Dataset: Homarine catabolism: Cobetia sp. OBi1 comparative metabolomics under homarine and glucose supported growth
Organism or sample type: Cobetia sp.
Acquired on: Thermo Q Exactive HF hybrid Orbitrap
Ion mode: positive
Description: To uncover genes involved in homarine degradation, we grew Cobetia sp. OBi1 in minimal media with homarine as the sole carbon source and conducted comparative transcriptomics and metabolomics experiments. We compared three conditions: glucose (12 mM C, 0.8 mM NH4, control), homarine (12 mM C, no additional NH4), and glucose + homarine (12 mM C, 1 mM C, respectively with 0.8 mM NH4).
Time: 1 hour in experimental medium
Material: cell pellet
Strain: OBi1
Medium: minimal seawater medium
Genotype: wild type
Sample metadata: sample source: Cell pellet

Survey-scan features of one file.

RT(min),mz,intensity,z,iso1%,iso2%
20.10,131.082,9.1e3,-,-,-
20.10,364.881,9.0e3,-,-,-
20.10,380.899,7.8e3,-,-,-
20.11,273.960,9.8e3,-,-,-
20.11,159.157,7.4e3,-,-,-
20.13,399.891,9.1e3,-,-,-
20.13,536.165,7.4e3,-,-,-
20.22,176.962,7.4e3,-,-,-
20.24,422.868,7.5e3,-,-,-
20.25,496.871,8.4e3,-,-,-
20.27,165.030,8.8e3,-,-,-
20.29,242.999,8.3e3,-,-,-
20.29,180.895,8.2e3,-,-,-
20.29,244.024,7.6e3,-,-,-
20.31,234.134,9.9e3,-,-,-
20.33,268.893,8.9e3,-,-,-
20.34,339.345,7.9e3,-,-,-
20.34,199.042,7.7e3,-,-,-
20.41,114.559,9.8e3,-,-,-
20.45,112.040,9.0e3,-,-,-
20.45,95.044,8.0e3,-,-,-
20.47,157.029,7.7e3,-,-,-
20.52,181.048,7.5e3,-,-,-
20.54,98.080,8.0e3,-,-,-
20.54,264.921,8.0e3,-,-,-
20.56,218.896,8.3e3,-,-,-
20.57,391.960,1.0e4,-,-,-
20.57,412.889,7.8e3,-,-,-
20.68,96.056,4.2e4,-,-,-
20.68,97.051,1.1e4,-,-,-
20.69,120.056,2.1e4,-,-,-
20.69,106.065,1.5e4,-,-,-
20.71,112.112,7.3e3,-,-,-
20.73,282.030,9.4e3,-,-,-
20.73,143.011,7.4e3,-,-,-
20.73,96.053,7.4e3,-,-,-
20.75,122.060,8.9e3,-,-,-
20.75,108.056,7.7e3,-,-,-
20.76,447.347,9.7e4,-,-,-
20.76,228.196,8.6e4,-,-,-
20.76,392.288,2.1e4,-,-,-
20.76,316.044,7.9e3,-,-,-
20.76,140.071,7.3e3,-,-,-
20.78,229.072,8.1e3,-,-,-
20.80,77.039,8.3e3,-,-,-
20.80,324.077,7.4e3,-,-,-
20.83,159.157,8.5e3,-,-,-
20.87,104.107,8.3e3,-,-,-
20.88,274.944,8.6e3,-,-,-
20.88,218.896,8.0e3,-,-,-
20.90,244.024,8.0e3,-,-,-
20.92,179.064,7.8e3,-,-,-
20.92,194.997,7.7e3,-,-,-
21.04,113.060,7.4e3,-,-,-
21.08,180.894,8.0e3,-,-,-
21.09,264.922,8.7e3,-,-,-
21.13,244.934,7.5e3,-,-,-
21.13,214.984,7.5e3,-,-,-
21.16,147.977,8.5e3,-,-,-
21.16,313.000,8.4e3,-,-,-
21.20,437.925,8.3e3,-,-,-
21.20,158.118,7.4e3,-,-,-
21.23,181.939,7.8e3,-,-,-
21.30,447.347,4.2e4,-,-,-
21.34,533.326,8.1e3,-,-,-
21.34,186.197,7.8e3,-,-,-
21.37,107.061,2.6e4,-,-,-
21.37,148.112,1.3e4,-,-,-
21.37,140.143,9.1e3,-,-,-
21.37,199.042,8.0e3,-,-,-
21.39,96.056,6.6e4,-,-,-
21.39,120.056,4.7e4,-,-,-
21.39,85.051,3.2e4,-,-,-
21.39,106.065,2.0e4,-,-,-
21.39,120.081,1.3e4,-,-,-
21.39,70.041,9.4e3,-,-,-
21.39,158.096,9.3e3,-,-,-
21.39,121.051,8.5e3,-,-,-
21.39,99.067,8.2e3,-,-,-
21.41,199.950,8.1e3,-,-,-
21.42,89.060,8.1e3,-,-,-
21.42,150.128,7.8e3,-,-,-
21.44,104.107,9.0e3,-,-,-
21.44,179.064,7.9e3,-,-,-
21.46,108.045,8.2e3,-,-,-
21.46,126.092,7.6e3,-,-,-
21.53,93.074,8.0e3,-,-,-
21.54,277.098,9.9e3,-,-,-
21.54,234.134,7.8e3,-,-,-
21.58,143.011,8.0e3,-,-,-
21.59,453.880,8.8e3,-,-,-
21.59,181.048,8.2e3,-,-,-
21.59,496.871,7.8e3,-,-,-
21.59,220.932,7.4e3,-,-,-
21.59,412.888,7.4e3,-,-,-
21.63,179.061,8.2e3,-,-,-
21.68,128.082,8.2e3,-,-,-
21.68,336.860,8.1e3,-,-,-
21.68,261.947,8.1e3,-,-,-
21.68,151.097,8.1e3,-,-,-
21.70,180.894,7.7e3,-,-,-
21.72,273.127,8.8e3,-,-,-
21.79,277.098,8.7e3,-,-,-
21.79,141.066,7.6e3,-,-,-
21.84,402.883,7.4e3,-,-,-
21.85,244.024,8.1e3,-,-,-
21.92,258.916,9.0e3,-,-,-
